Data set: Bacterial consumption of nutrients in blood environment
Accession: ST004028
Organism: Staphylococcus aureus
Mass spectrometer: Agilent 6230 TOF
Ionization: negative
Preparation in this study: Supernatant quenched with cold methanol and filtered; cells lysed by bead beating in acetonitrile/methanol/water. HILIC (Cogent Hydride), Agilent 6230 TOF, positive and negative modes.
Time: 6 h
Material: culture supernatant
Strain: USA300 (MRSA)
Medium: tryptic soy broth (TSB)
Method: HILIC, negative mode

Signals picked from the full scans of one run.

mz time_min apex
135.028 1.95 9.4e3
416.106 1.95 6.9e3
1003.295 1.95 6.5e3
282.961 1.97 2.1e4
454.112 1.97 1.4e4
352.889 1.97 1.4e4
184.984 1.97 1.0e4
445.156 1.97 9.1e3
624.207 1.97 8.5e3
590.178 1.97 6.7e3
187.000 1.98 3.9e4
1125.339 1.98 3.8e4
987.046 1.98 2.6e4
212.910 1.98 1.7e4
889.070 1.98 1.6e4
254.912 1.98 1.4e4
329.011 1.98 1.2e4
1027.362 1.98 1.1e4
294.870 1.98 9.7e3
432.856 1.98 8.6e3
469.105 1.98 8.2e3
669.268 1.98 7.3e3
251.043 1.98 7.0e3
334.878 2.00 1.5e4
215.065 2.02 4.7e4
747.129 2.02 3.5e4
891.385 2.02 1.1e4
965.064 2.03 2.2e4
1085.023 2.03 1.8e4
368.085 2.03 7.9e3
431.140 2.03 5.9e3
527.173 2.05 2.0e4
466.062 2.05 1.2e4
725.240 2.05 9.7e3
1183.001 2.05 6.8e3
442.086 2.08 3.3e4
606.974 2.08 1.0e4
454.137 2.08 7.5e3
1063.038 2.08 5.8e3
469.099 2.10 1.0e4
